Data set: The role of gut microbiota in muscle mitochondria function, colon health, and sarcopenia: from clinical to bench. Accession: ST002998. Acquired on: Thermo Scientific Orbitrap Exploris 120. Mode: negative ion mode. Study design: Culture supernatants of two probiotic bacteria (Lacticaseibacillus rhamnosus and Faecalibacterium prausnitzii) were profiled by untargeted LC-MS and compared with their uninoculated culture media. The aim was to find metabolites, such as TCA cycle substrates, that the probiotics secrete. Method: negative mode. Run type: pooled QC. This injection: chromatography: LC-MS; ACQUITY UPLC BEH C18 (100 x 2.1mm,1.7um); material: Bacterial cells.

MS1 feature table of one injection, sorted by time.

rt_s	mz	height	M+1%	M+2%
196	153.1	2.0e5	-	-
196	658.9	1.9e5	-	-
196	514.3	1.7e5	-	-
196	351.1	1.4e5	-	-
196	465.2	1.4e5	-	-
196	548.3	1.2e5	-	-
196	531.2	1.0e5	-	-
196	1021.1	9.5e4	-	-
196	585.3	9.1e4	-	-
196	424.2	8.7e4	-	-
196	197.1	8.3e4	-	-
197	213.1	1.3e6	-	-
197	239.1	9.6e5	8	-
197	84.0	5.1e5	-	-
197	483.2	4.7e5	48	-
197	365.2	4.4e5	-	-
197	270.1	4.0e5	-	-
197	250.1	3.6e5	-	-
197	390.2	3.5e5	-	-
197	526.3	3.4e5	36	-
197	408.2	3.3e5	-	-
197	403.2	3.3e5	-	-
197	264.1	3.1e5	-	-
197	560.3	2.9e5	-	-
197	377.2	2.7e5	-	-
197	422.2	2.3e5	-	-
197	386.2	2.2e5	-	-
197	572.3	2.1e5	-	-
197	285.1	1.8e5	-	-
197	659.4	1.8e5	-	-
197	632.3	1.7e5	-	-
197	373.2	1.7e5	-	-
197	84.2	1.6e5	-	-
197	501.2	1.6e5	-	-
197	551.8	1.4e5	-	-
197	563.3	1.3e5	-	-
197	609.2	1.2e5	-	-
197	795.4	1.2e5	-	-
197	282.1	1.1e5	-	-
197	724.4	1.0e5	-	-
